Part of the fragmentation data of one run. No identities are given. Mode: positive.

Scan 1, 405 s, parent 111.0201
strong (over 50%): [97.030]
medium (15 to 50%): [87.002 88.023 96.011 99.009]

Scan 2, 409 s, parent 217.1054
strong (over 50%): [217.104]
medium (15 to 50%): [80.946 99.118 99.989 114.055 117.961 190.093]
weak (up to 15%): [156.012]

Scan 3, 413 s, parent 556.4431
strong (over 50%): [539.416 556.448]
medium (15 to 50%): [90.064 132.073 133.084 216.928 226.959 262.138 329.236 371.221 383.697 489.201 541.193 541.417]

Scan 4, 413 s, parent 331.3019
strong (over 50%): [95.019 97.049 112.121 149.059 220.125 251.192 312.876]
medium (15 to 50%): [157.065 267.141 270.862 306.843 309.796 314.210 314.298]

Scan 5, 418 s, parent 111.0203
strong (over 50%): [99.012 100.014 109.033]
medium (15 to 50%): [88.023 92.128 97.013 97.029 99.130 100.036 107.018 111.022]

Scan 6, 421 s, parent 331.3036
strong (over 50%): [148.097 331.302]
medium (15 to 50%): [137.010 209.160 230.896 251.179 251.949 258.865 268.945 275.234 281.191 308.921 313.203 329.188]

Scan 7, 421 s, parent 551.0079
strong (over 50%): [296.333 452.822 453.951 527.987]
medium (15 to 50%): [184.890 391.934 436.793 480.272 506.773 528.486 528.990 537.005 539.518 549.301]

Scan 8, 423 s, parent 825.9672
strong (over 50%): [825.966]
medium (15 to 50%): [227.927 228.958 245.889 308.901 309.173 314.957 518.299 539.005 581.928 623.395 654.473 693.933 824.038]

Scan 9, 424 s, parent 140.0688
strong (over 50%): [140.070]
medium (15 to 50%): [84.957 96.076 102.970]

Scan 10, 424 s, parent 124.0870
strong (over 50%): [124.089]
medium (15 to 50%): [76.033 82.025 100.030 105.958 107.948]

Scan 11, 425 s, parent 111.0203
strong (over 50%): [74.978 88.022 88.073 97.009 97.025 98.007 100.010 100.036 106.015]

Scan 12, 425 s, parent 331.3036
strong (over 50%): [331.306]
medium (15 to 50%): [80.945 117.076 135.002 140.070 146.955 149.058 150.066 150.085 175.171 201.141 221.138 289.860 329.206]

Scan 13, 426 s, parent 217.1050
strong (over 50%): [217.107]
medium (15 to 50%): [82.946 158.080 175.074 190.139]
weak (up to 15%): [149.081]

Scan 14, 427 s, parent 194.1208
strong (over 50%): [135.048 167.073 194.118]
medium (15 to 50%): [89.061 107.981 133.930 151.940 153.935 176.976 177.145]

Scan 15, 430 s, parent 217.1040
strong (over 50%): [217.106]
medium (15 to 50%): [80.947 114.091 161.021 175.111 199.142]
weak (up to 15%): [193.100 194.831]

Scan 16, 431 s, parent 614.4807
strong (over 50%): [614.490]
medium (15 to 50%): [133.084 177.113 271.258 295.119 310.843 337.110 371.148 414.163 479.100 546.638 598.487 600.551 612.458]

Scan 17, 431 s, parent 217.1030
strong (over 50%): [194.961 217.103]
medium (15 to 50%): [80.953 80.958 153.941 199.108 200.114]

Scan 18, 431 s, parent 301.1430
strong (over 50%): [283.182 301.144]
medium (15 to 50%): [119.090 133.084 133.107 155.184 166.126 184.969 244.199 245.073 265.270 282.050 283.284 299.263]

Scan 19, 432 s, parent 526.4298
strong (over 50%): [526.423]
medium (15 to 50%): [89.064 99.118 113.135 133.090 140.068 177.034 221.170 358.214 401.126 482.361 483.908 509.409 510.423]

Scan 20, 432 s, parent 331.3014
strong (over 50%): [149.059 261.176 331.304]
medium (15 to 50%): [77.005 100.066 117.068 121.058 123.023 210.138 231.909 281.189 286.182 308.893 315.236]

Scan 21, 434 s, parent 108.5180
strong (over 50%): [98.514]
medium (15 to 50%): [98.012 100.965]
weak (up to 15%): [100.193]

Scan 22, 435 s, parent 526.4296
strong (over 50%): [526.425]
medium (15 to 50%): [89.057 133.086 193.084 234.097 268.886 310.769 340.946 383.331 389.694 408.799 492.787 509.407 524.382]

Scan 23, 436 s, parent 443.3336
strong (over 50%): [443.331]
medium (15 to 50%): [318.907]
weak (up to 15%): [129.103 236.809 246.104 335.298 337.208 371.221 374.854 389.121 400.800 413.423 427.178 441.171]

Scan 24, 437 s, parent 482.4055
strong (over 50%): [89.064 225.040 300.072 465.381 482.399]
medium (15 to 50%): [133.087 167.917 177.108 194.856 227.123 283.175 372.260 424.475 465.444]

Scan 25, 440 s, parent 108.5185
strong (over 50%): [95.509 97.517 98.012 98.512]
medium (15 to 50%): [86.505 108.517]

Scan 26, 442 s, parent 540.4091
strong (over 50%): [117.091 140.077 226.916 243.938 327.197 330.080 339.937 451.182 480.812 510.890]
medium (15 to 50%): [172.994 266.038 417.926 525.840]

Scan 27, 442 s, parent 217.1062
strong (over 50%): [217.105]
medium (15 to 50%): [90.979 130.067 197.191]

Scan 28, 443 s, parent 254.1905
strong (over 50%): [254.188]
medium (15 to 50%): [83.049 87.042 116.972 128.954 139.114 139.993 150.139 172.093 249.961]
weak (up to 15%): [139.161 149.144 165.870 211.140]

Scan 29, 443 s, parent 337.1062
strong (over 50%): [337.110]
medium (15 to 50%): [95.082 184.882 186.782 208.892 292.842 318.960 335.178]
weak (up to 15%): [219.100 249.176 313.928]

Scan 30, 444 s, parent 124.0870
strong (over 50%): [124.086]
medium (15 to 50%): [123.092 124.033]
weak (up to 15%): [123.942]

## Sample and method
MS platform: maXis
Study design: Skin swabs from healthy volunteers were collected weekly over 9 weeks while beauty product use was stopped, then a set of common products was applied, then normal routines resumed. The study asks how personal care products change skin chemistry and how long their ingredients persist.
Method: C18 positive ESI, maXis Q-TOF
Run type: blank
Study: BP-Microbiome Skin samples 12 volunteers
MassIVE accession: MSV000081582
